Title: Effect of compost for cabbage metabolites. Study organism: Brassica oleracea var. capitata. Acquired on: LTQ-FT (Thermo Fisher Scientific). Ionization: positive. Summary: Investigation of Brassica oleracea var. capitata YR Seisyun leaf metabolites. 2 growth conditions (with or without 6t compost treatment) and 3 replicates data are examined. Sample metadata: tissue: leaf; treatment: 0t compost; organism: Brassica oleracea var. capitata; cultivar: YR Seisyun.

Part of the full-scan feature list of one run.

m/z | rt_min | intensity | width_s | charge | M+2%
1101.633 | 50.03 | 1.4e4 | 21 | - | -
1125.725 | 50.03 | 1.3e4 | 20 | - | -
766.498 | 50.03 | 1.1e4 | 18 | - | -
382.029 | 50.06 | 3.6e4 | 9 | - | -
493.117 | 50.06 | 3.3e4 | 158 | - | -
785.461 | 50.06 | 2.3e4 | 38 | 1 | -
850.252 | 50.06 | 1.1e4 | 38 | - | -
188.019 | 50.09 | 3.3e4 | 20 | - | -
769.471 | 50.09 | 1.6e4 | 46 | - | -
470.357 | 50.09 | 1.3e4 | 93 | - | -
818.563 | 50.09 | 1.1e4 | 7 | - | -
609.237 | 50.09 | 9.6e3 | 12 | - | -
810.939 | 50.09 | 8.8e3 | 36 | - | -
1124.721 | 50.12 | 4.1e4 | 32 | - | -
309.997 | 50.12 | 2.7e4 | 11 | - | -
1127.693 | 50.12 | 1.0e4 | 9 | - | -
189.018 | 50.15 | 2.1e4 | 23 | - | -
1085.693 | 50.15 | 1.2e4 | 9 | - | -
1140.699 | 50.18 | 9.7e3 | 50 | - | -
382.029 | 50.20 | 3.3e4 | 14 | - | -
235.165 | 50.20 | 1.9e4 | 41 | - | -
1107.676 | 50.20 | 1.5e4 | 50 | - | -
726.300 | 50.20 | 1.3e4 | 39 | - | -
991.560 | 50.20 | 1.2e4 | 12 | - | -
117.591 | 50.20 | 1.1e4 | 25 | - | -
780.575 | 50.20 | 1.1e4 | 29 | - | -
380.022 | 50.26 | 2.5e4 | 191 | - | -
1139.574 | 50.30 | 1.7e4 | 193 | - | -
551.352 | 50.30 | 1.5e4 | 29 | - | -
512.416 | 50.30 | 1.5e4 | 12 | - | -
1119.653 | 50.30 | 1.5e4 | 160 | - | -
380.028 | 50.33 | 3.1e4 | 20 | - | -
726.344 | 50.33 | 1.8e4 | 21 | - | -
987.609 | 50.35 | 4.4e4 | 21 | - | -
495.114 | 50.35 | 3.6e4 | 311 | - | -
188.019 | 50.35 | 2.7e4 | 29 | - | -
610.296 | 50.35 | 1.2e4 | 21 | - | -
794.505 | 50.35 | 1.1e4 | 11 | - | -
1083.688 | 50.39 | 4.5e4 | 257 | - | -
468.389 | 50.39 | 2.0e4 | 11 | - | -
556.173 | 50.39 | 1.4e4 | 21 | - | -
780.515 | 50.42 | 1.9e4 | 73 | 1 | -
811.919 | 50.42 | 1.7e4 | 36 | - | -
223.533 | 50.42 | 1.2e4 | 9 | - | -
781.541 | 50.42 | 1.0e4 | 35 | - | -
430.371 | 50.44 | 1.3e4 | 21 | - | -
497.111 | 50.44 | 9.7e3 | 11 | - | -
562.362 | 50.44 | 8.8e3 | 11 | - | -
732.501 | 50.47 | 2.9e4 | 21 | 1 | -
376.021 | 50.47 | 2.0e4 | 11 | - | -
366.290 | 50.47 | 1.7e4 | 16 | 2 | -
117.590 | 50.47 | 1.4e4 | 104 | - | -
1083.623 | 50.47 | 7.9e3 | 21 | - | -
308.000 | 50.50 | 4.0e4 | 21 | - | -
754.545 | 50.50 | 2.6e4 | 27 | - | -
378.018 | 50.50 | 1.8e4 | 28 | - | -
851.252 | 50.50 | 1.1e4 | 12 | - | -
366.282 | 50.53 | 4.2e4 | 30 | - | -
1340.838 | 50.53 | 3.4e4 | 27 | 1 | -
188.020 | 50.53 | 2.9e4 | 16 | - | -
366.276 | 50.53 | 2.5e4 | 23 | 2 | -
541.281 | 50.53 | 1.8e4 | 33 | - | -
570.509 | 50.53 | 1.3e4 | 18 | - | -
1368.384 | 50.53 | 1.0e4 | 16 | - | -
1464.121 | 50.56 | 4.6e4 | 25 | 1 | 42
366.272 | 50.56 | 4.2e4 | 23 | 2 | -
629.194 | 50.56 | 2.5e4 | 102 | - | -
639.282 | 50.56 | 1.7e4 | 12 | - | -
1371.379 | 50.56 | 1.5e4 | 9 | - | -
1102.635 | 50.56 | 1.5e4 | 34 | - | -
727.348 | 50.56 | 1.4e4 | 11 | - | -
336.326 | 50.56 | 9.3e3 | 19 | - | -
237.187 | 50.59 | 8.9e3 | 11 | - | -
703.213 | 50.62 | 1.7e4 | 78 | 1 | -
424.363 | 50.62 | 1.4e4 | 7 | - | -
376.051 | 50.62 | 8.2e3 | 44 | - | -
188.019 | 50.65 | 3.4e4 | 26 | - | -
1176.195 | 50.65 | 2.1e4 | 34 | 2 | -
1342.844 | 50.65 | 1.3e4 | 26 | - | -
778.229 | 50.65 | 1.0e4 | 7 | - | -
1124.798 | 50.65 | 1.0e4 | 66 | - | -
628.173 | 50.65 | 7.9e3 | 37 | - | -
308.000 | 50.68 | 4.5e4 | 14 | - | -
780.538 | 50.71 | 1.9e4 | 46 | - | -
970.609 | 50.71 | 1.5e4 | 23 | - | -
381.028 | 50.71 | 9.7e3 | 30 | - | -
1495.780 | 50.74 | 2.0e4 | 135 | - | -
382.029 | 50.77 | 3.5e4 | 45 | - | -
658.510 | 50.77 | 1.7e4 | 43 | - | -
609.269 | 50.77 | 1.7e4 | 12 | - | -
266.232 | 50.77 | 1.6e4 | 31 | - | -
223.530 | 50.77 | 1.5e4 | 31 | - | -
1140.576 | 50.77 | 1.3e4 | 53 | - | -
304.636 | 50.77 | 8.4e3 | 17 | - | -
628.209 | 50.77 | 8.3e3 | 36 | - | -
235.173 | 50.80 | 1.2e4 | 44 | - | -
707.464 | 50.80 | 1.2e4 | 10 | - | -
640.287 | 50.80 | 9.1e3 | 11 | - | -
736.491 | 50.83 | 3.4e4 | 32 | - | -
782.559 | 50.83 | 1.8e4 | 72 | - | -
811.376 | 50.83 | 1.2e4 | 34 | - | -
1104.707 | 50.83 | 8.4e3 | 27 | - | -
630.191 | 50.86 | 1.8e4 | 100 | - | -
641.271 | 50.86 | 1.5e4 | 31 | - | -
311.994 | 50.86 | 1.1e4 | 27 | - | -
780.574 | 50.86 | 8.5e3 | 23 | - | -
726.479 | 50.88 | 2.4e4 | 20 | 1 | -
189.018 | 50.88 | 1.8e4 | 50 | - | -
724.492 | 50.88 | 1.7e4 | 50 | - | -
235.165 | 50.88 | 1.5e4 | 48 | - | -
1123.506 | 50.88 | 7.9e3 | 15 | - | -
794.506 | 50.91 | 2.0e4 | 8 | - | -
818.414 | 50.91 | 1.3e4 | 43 | - | -
470.357 | 50.94 | 1.1e4 | 28 | - | -
721.453 | 50.97 | 3.9e4 | 17 | 1 | -
1084.691 | 50.97 | 3.3e4 | 67 | - | -
593.157 | 50.97 | 1.0e4 | 12 | - | -
376.051 | 50.97 | 8.3e3 | 13 | - | -
589.483 | 51.00 | 2.9e4 | 32 | - | -
751.536 | 51.00 | 1.7e4 | 18 | - | -
1368.386 | 51.00 | 1.5e4 | 12 | - | -
727.336 | 51.00 | 1.2e4 | 8 | - | -
363.181 | 51.00 | 1.2e4 | 91 | - | -
562.363 | 51.00 | 1.2e4 | 29 | - | -
359.750 | 51.00 | 1.2e4 | 12 | - | -
818.915 | 51.00 | 1.0e4 | 17 | - | -
562.847 | 51.00 | 9.2e3 | 10 | - | -
743.435 | 51.02 | 1.6e4 | 8 | - | -
559.399 | 51.02 | 1.3e4 | 10 | - | -
1139.732 | 51.02 | 1.1e4 | 23 | - | -
810.342 | 51.02 | 9.5e3 | 14 | - | -
304.646 | 51.02 | 8.0e3 | 17 | - | -
430.371 | 51.05 | 2.1e4 | 41 | - | -
737.495 | 51.05 | 2.1e4 | 36 | - | -
304.641 | 51.05 | 1.9e4 | 17 | - | -
1359.812 | 51.05 | 1.7e4 | 22 | 1 | -
1286.171 | 51.05 | 1.4e4 | 32 | - | -
768.581 | 51.05 | 8.5e3 | 25 | - | -
1118.764 | 51.05 | 7.9e3 | 12 | - | -
998.290 | 51.08 | 1.3e4 | 56 | - | -
769.529 | 51.08 | 1.2e4 | 20 | - | -
269.808 | 51.08 | 1.1e4 | 13 | - | -
308.000 | 51.10 | 3.9e4 | 17 | - | -
188.019 | 51.10 | 3.2e4 | 34 | - | -
768.547 | 51.10 | 1.7e4 | 18 | - | -
1121.734 | 51.10 | 1.5e4 | 51 | - | -
702.536 | 51.10 | 1.4e4 | 20 | - | -
704.210 | 51.10 | 1.3e4 | 50 | - | -
1103.615 | 51.10 | 9.2e3 | 14 | - | -
537.149 | 51.10 | 7.8e3 | 25 | - | -
609.269 | 51.13 | 2.4e4 | 17 | - | -
773.518 | 51.13 | 2.0e4 | 32 | 1 | -
562.320 | 51.13 | 1.9e4 | 32 | - | -
1495.784 | 51.13 | 1.6e4 | 40 | - | -
269.815 | 51.13 | 1.4e4 | 18 | - | -
1287.174 | 51.13 | 1.1e4 | 25 | - | -
223.536 | 51.13 | 1.1e4 | 18 | - | -
304.646 | 51.13 | 9.7e3 | 25 | - | -
539.619 | 51.16 | 1.5e4 | 20 | - | -
810.436 | 51.16 | 1.4e4 | 17 | - | -
707.465 | 51.16 | 1.1e4 | 22 | - | -
1372.378 | 51.16 | 1.0e4 | 8 | - | -
1085.696 | 51.19 | 1.3e4 | 26 | - | -
376.022 | 51.22 | 2.1e4 | 29 | - | -
946.647 | 51.22 | 1.8e4 | 41 | - | -
878.548 | 51.22 | 1.7e4 | 9 | - | -
366.282 | 51.22 | 1.6e4 | 9 | - | -
726.344 | 51.25 | 1.7e4 | 36 | - | -
117.589 | 51.25 | 1.4e4 | 50 | - | -
1101.611 | 51.25 | 1.4e4 | 32 | - | -
951.567 | 51.25 | 1.2e4 | 14 | - | -
1123.506 | 51.25 | 1.1e4 | 16 | - | -
1100.715 | 51.28 | 3.5e4 | 367 | - | -
968.594 | 51.28 | 2.1e4 | 21 | 1 | -
561.861 | 51.28 | 1.9e4 | 210 | - | -
223.531 | 51.30 | 1.3e4 | 14 | - | -
308.000 | 51.33 | 5.0e4 | 14 | - | -
189.017 | 51.33 | 2.2e4 | 45 | - | -
801.476 | 51.33 | 2.1e4 | 10 | - | -
777.233 | 51.33 | 1.4e4 | 43 | - | -
796.478 | 51.33 | 1.1e4 | 7 | - | -
1176.194 | 51.36 | 1.9e4 | 19 | - | -
266.232 | 51.36 | 1.3e4 | 37 | - | -
610.307 | 51.36 | 1.1e4 | 101 | - | -
1342.844 | 51.39 | 1.5e4 | 19 | - | -
761.484 | 51.39 | 1.4e4 | 14 | - | -
755.548 | 51.39 | 1.3e4 | 16 | - | -
734.536 | 51.39 | 8.2e3 | 17 | - | -
188.019 | 51.42 | 3.5e4 | 24 | - | -
376.021 | 51.42 | 2.3e4 | 10 | - | -
851.252 | 51.42 | 1.5e4 | 55 | - | -
1219.781 | 51.42 | 1.5e4 | 17 | - | -
1464.121 | 51.45 | 3.4e4 | 26 | 1 | 43
1132.740 | 51.45 | 2.7e4 | 28 | - | -
570.509 | 51.45 | 1.5e4 | 19 | - | -
308.000 | 51.48 | 4.4e4 | 12 | - | -
309.997 | 51.48 | 3.7e4 | 99 | - | -
1139.732 | 51.48 | 1.0e4 | 14 | - | -
1118.765 | 51.48 | 8.6e3 | 14 | - | -
382.029 | 51.51 | 4.1e4 | 59 | - | -
366.282 | 51.51 | 3.1e4 | 23 | - | -
189.018 | 51.51 | 2.2e4 | 21 | - | -
366.276 | 51.51 | 1.9e4 | 26 | - | -
470.357 | 51.51 | 1.5e4 | 39 | - | -
614.483 | 51.51 | 1.3e4 | 55 | - | -
1176.696 | 51.54 | 3.0e4 | 28 | 2 | -
366.272 | 51.54 | 2.4e4 | 28 | - | -
811.403 | 51.54 | 1.9e4 | 21 | - | -
1139.616 | 51.54 | 1.2e4 | 14 | - | -
810.437 | 51.57 | 1.3e4 | 60 | - | -
1340.836 | 51.60 | 3.1e4 | 33 | 1 | -
754.545 | 51.60 | 2.6e4 | 31 | - | -
1101.634 | 51.60 | 9.8e3 | 47 | - | -
727.335 | 51.60 | 9.6e3 | 26 | - | -
366.290 | 51.60 | 9.2e3 | 30 | - | -
366.285 | 51.62 | 1.9e4 | 28 | - | -
304.645 | 51.65 | 1.0e4 | 30 | - | -
188.017 | 51.68 | 2.3e4 | 79 | - | -
188.021 | 51.68 | 1.5e4 | 12 | - | -
308.000 | 51.71 | 4.5e4 | 10 | - | -
376.021 | 51.71 | 2.5e4 | 17 | - | -
828.657 | 51.71 | 2.0e4 | 19 | - | -
644.591 | 51.71 | 1.9e4 | 14 | - | -
378.049 | 51.71 | 1.1e4 | 31 | - | -
391.283 | 51.74 | 2.5e4 | 9 | - | -
625.276 | 51.74 | 2.5e4 | 69 | - | -
376.051 | 51.74 | 9.7e3 | 47 | - | -
570.458 | 51.77 | 2.5e4 | 31 | - | -
799.461 | 51.77 | 1.4e4 | 14 | - | -
609.238 | 51.77 | 1.4e4 | 43 | - | -
1286.172 | 51.77 | 1.2e4 | 49 | - | -
562.363 | 51.77 | 1.2e4 | 17 | - | -
1014.500 | 51.80 | 4.4e4 | 170 | 1 | -
1296.369 | 51.80 | 1.4e4 | 19 | - | -
924.271 | 51.80 | 1.4e4 | 72 | - | -
811.374 | 51.80 | 1.1e4 | 34 | - | -
359.747 | 51.80 | 1.1e4 | 13 | - | -
1126.732 | 51.80 | 9.5e3 | 17 | - | -
380.015 | 51.80 | 8.1e3 | 13 | - | -
308.000 | 51.83 | 4.6e4 | 7 | - | -
780.527 | 51.83 | 3.8e4 | 12 | 1 | -
796.594 | 51.83 | 3.1e4 | 21 | - | -
745.489 | 51.83 | 2.4e4 | 10 | - | -
117.589 | 51.83 | 1.8e4 | 50 | - | -
818.414 | 51.83 | 1.6e4 | 23 | - | -
304.634 | 51.83 | 1.4e4 | 97 | - | -
1495.770 | 51.83 | 1.2e4 | 10 | - | -
1444.404 | 51.83 | 1.1e4 | 11 | - | -
1101.770 | 51.83 | 1.0e4 | 16 | - | -
810.454 | 51.83 | 8.6e3 | 19 | - | -
392.287 | 51.85 | 2.4e4 | 8 | - | -
667.607 | 51.85 | 1.5e4 | 19 | - | -
1140.700 | 51.85 | 9.2e3 | 33 | - | -
609.269 | 51.88 | 2.7e4 | 30 | - | -
189.018 | 51.88 | 1.9e4 | 29 | - | -
617.514 | 51.88 | 1.4e4 | 32 | - | -
223.534 | 51.88 | 1.1e4 | 25 | - | -
840.548 | 51.91 | 1.9e4 | 15 | - | -
1124.797 | 51.91 | 1.1e4 | 55 | - | -
1125.542 | 51.91 | 7.8e3 | 35 | - | -
643.588 | 51.94 | 3.7e4 | 76 | - | -
391.274 | 51.96 | 1.2e4 | 29 | - | -
796.546 | 51.96 | 8.0e3 | 21 | - | -
188.019 | 51.99 | 3.4e4 | 30 | - | -
376.021 | 51.99 | 2.4e4 | 9 | - | -
526.431 | 51.99 | 2.1e4 | 16 | - | -
117.590 | 51.99 | 1.5e4 | 56 | - | -
311.995 | 51.99 | 1.4e4 | 43 | - | -
1200.762 | 51.99 | 1.1e4 | 12 | - | -
999.559 | 52.01 | 3.9e4 | 24 | 1 | -
117.590 | 52.01 | 1.6e4 | 90 | - | -
612.289 | 52.01 | 1.2e4 | 36 | - | -
374.569 | 52.01 | 1.0e4 | 12 | - | -
801.477 | 52.04 | 2.1e4 | 12 | - | -
641.271 | 52.04 | 1.5e4 | 44 | - | -
761.483 | 52.04 | 1.1e4 | 9 | - | -
1387.767 | 52.04 | 1.1e4 | 8 | - | -
796.478 | 52.04 | 1.0e4 | 12 | - | -
1102.611 | 52.04 | 8.1e3 | 14 | - | -
1370.384 | 52.06 | 2.7e4 | 74 | - | -
378.018 | 52.06 | 2.0e4 | 27 | - | -
1287.171 | 52.06 | 1.5e4 | 35 | - | -
189.018 | 52.09 | 1.9e4 | 43 | - | -
235.186 | 52.09 | 1.4e4 | 104 | - | -
1017.498 | 52.09 | 1.3e4 | 30 | - | -
1123.506 | 52.09 | 1.3e4 | 44 | - | -
801.549 | 52.09 | 1.2e4 | 22 | - | -
482.405 | 52.11 | 2.0e4 | 35 | - | -
1127.694 | 52.11 | 1.7e4 | 88 | - | -
269.814 | 52.11 | 1.3e4 | 8 | - | -
999.288 | 52.11 | 1.3e4 | 36 | - | -
269.810 | 52.11 | 1.2e4 | 14 | - | -
843.627 | 52.11 | 9.6e3 | 12 | - | -
308.000 | 52.14 | 4.7e4 | 13 | - | -
824.553 | 52.14 | 2.8e4 | 13 | 1 | -
1140.585 | 52.14 | 1.4e4 | 104 | - | -
188.021 | 52.14 | 1.3e4 | 29 | - | -
1102.745 | 52.14 | 8.4e3 | 21 | - | -
561.827 | 52.16 | 2.6e4 | 273 | - | -
304.641 | 52.16 | 2.2e4 | 75 | - | -
829.509 | 52.16 | 1.2e4 | 11 | - | -
962.590 | 52.19 | 2.2e4 | 16 | - | -
188.017 | 52.19 | 2.0e4 | 60 | - | -
1372.382 | 52.19 | 1.5e4 | 63 | - | -
1123.826 | 52.19 | 1.1e4 | 11 | - | -
1126.616 | 52.19 | 1.0e4 | 55 | - | -
1085.698 | 52.19 | 1.0e4 | 10 | - | -
1141.570 | 52.19 | 8.4e3 | 14 | - | -
376.021 | 52.22 | 2.4e4 | 29 | - | -
865.659 | 52.22 | 1.4e4 | 42 | - | -
727.336 | 52.22 | 1.4e4 | 11 | - | -
188.019 | 52.25 | 3.2e4 | 24 | - | -
811.921 | 52.25 | 2.5e4 | 22 | - | -
1016.498 | 52.25 | 2.1e4 | 136 | - | -
630.191 | 52.25 | 1.2e4 | 18 | - | -
852.249 | 52.25 | 1.1e4 | 15 | - | -
377.048 | 52.27 | 1.1e4 | 11 | - | -
957.582 | 52.27 | 1.0e4 | 19 | - | -
961.586 | 52.30 | 3.5e4 | 24 | - | -
352.321 | 52.30 | 3.2e4 | 15 | - | -
777.233 | 52.30 | 1.5e4 | 25 | - | -
777.551 | 52.30 | 1.1e4 | 8 | - | -
304.646 | 52.30 | 8.1e3 | 21 | - | -
1124.510 | 52.30 | 7.9e3 | 18 | - | -
469.400 | 52.33 | 2.0e4 | 20 | - | -
842.695 | 52.33 | 1.2e4 | 28 | - | -
1443.403 | 52.33 | 1.2e4 | 13 | - | -
956.574 | 52.33 | 1.0e4 | 19 | - | -
470.403 | 52.36 | 1.3e4 | 15 | - | -
716.230 | 52.36 | 9.4e3 | 24 | - | -
864.655 | 52.39 | 2.7e4 | 28 | - | -
842.626 | 52.39 | 2.5e4 | 37 | 1 | -
776.234 | 52.39 | 2.1e4 | 99 | - | -
1495.790 | 52.39 | 1.8e4 | 32 | - | -
851.252 | 52.39 | 1.7e4 | 38 | - | -
223.534 | 52.39 | 1.4e4 | 21 | - | -
359.750 | 52.39 | 1.4e4 | 38 | - | -
1450.949 | 52.39 | 1.0e4 | 21 | 1 | -
526.432 | 52.39 | 9.4e3 | 19 | - | -
304.643 | 52.41 | 1.8e4 | 20 | - | -
1035.429 | 52.41 | 1.4e4 | 49 | - | -
555.175 | 52.41 | 1.3e4 | 42 | - | -
843.656 | 52.41 | 1.2e4 | 32 | - | -
842.714 | 52.41 | 1.2e4 | 21 | - | -
1029.517 | 52.41 | 1.0e4 | 40 | - | -
1253.536 | 52.41 | 8.3e3 | 8 | - | -
381.036 | 52.44 | 4.3e4 | 54 | - | -
1037.427 | 52.44 | 1.5e4 | 15 | - | -
940.479 | 52.44 | 1.0e4 | 10 | - | -
382.029 | 52.47 | 3.5e4 | 105 | - | -
761.485 | 52.47 | 2.0e4 | 11 | - | -
266.233 | 52.47 | 1.3e4 | 8 | - | -
727.348 | 52.47 | 1.3e4 | 16 | - | -
304.646 | 52.47 | 9.1e3 | 13 | - | -
376.051 | 52.47 | 8.5e3 | 25 | - | -
308.001 | 52.49 | 3.9e4 | 35 | - | -
778.512 | 52.49 | 3.9e4 | 11 | 1 | -
783.466 | 52.49 | 3.8e4 | 10 | 1 | -
470.357 | 52.49 | 1.5e4 | 40 | - | -
570.458 | 52.49 | 1.2e4 | 10 | - | -
1123.534 | 52.52 | 3.4e4 | 111 | - | -
188.019 | 52.52 | 3.1e4 | 21 | - | -
117.590 | 52.52 | 1.7e4 | 84 | - | -
704.210 | 52.52 | 1.4e4 | 28 | - | -
780.527 | 52.55 | 1.7e4 | 10 | - | -
815.509 | 52.55 | 1.6e4 | 34 | - | -
1121.643 | 52.57 | 2.7e4 | 21 | 1 | -
850.253 | 52.57 | 2.3e4 | 224 | - | -
235.165 | 52.57 | 2.1e4 | 16 | - | -
1028.515 | 52.57 | 1.4e4 | 42 | - | -
562.364 | 52.57 | 1.1e4 | 48 | - | -
303.632 | 52.60 | 1.0e4 | 21 | - | -
1139.734 | 52.60 | 1.0e4 | 61 | - | -
1123.827 | 52.60 | 8.2e3 | 14 | - | -
615.499 | 52.63 | 4.6e4 | 33 | 1 | -
842.653 | 52.63 | 2.1e4 | 39 | - | -
1383.400 | 52.63 | 1.5e4 | 47 | - | -
794.536 | 52.63 | 1.5e4 | 29 | - | -
1043.660 | 52.63 | 1.1e4 | 8 | - | -
811.403 | 52.63 | 9.8e3 | 24 | - | -
1385.399 | 52.63 | 8.5e3 | 26 | - | -
303.650 | 52.65 | 3.3e4 | 28 | 2 | -
1495.788 | 52.65 | 2.2e4 | 88 | - | -
202.433 | 52.65 | 2.1e4 | 8 | - | -
794.562 | 52.65 | 2.0e4 | 26 | - | -
799.534 | 52.68 | 4.7e4 | 31 | 1 | -
727.336 | 52.68 | 2.0e4 | 16 | - | -
304.152 | 52.68 | 1.8e4 | 27 | - | -
235.174 | 52.68 | 1.5e4 | 38 | - | -
724.388 | 52.68 | 1.3e4 | 14 | - | -
1123.505 | 52.68 | 1.1e4 | 9 | - | -
1125.540 | 52.68 | 8.3e3 | 21 | - | -
1123.753 | 52.71 | 4.8e4 | 309 | 1 | -
303.652 | 52.71 | 3.8e4 | 23 | 2 | -
645.248 | 52.71 | 2.2e4 | 22 | - | -
997.570 | 52.71 | 1.7e4 | 17 | 1 | -
607.233 | 52.71 | 1.6e4 | 14 | - | -
303.635 | 52.71 | 1.5e4 | 25 | - | -
202.431 | 52.71 | 1.2e4 | 22 | - | -
1218.580 | 52.71 | 1.2e4 | 13 | - | -
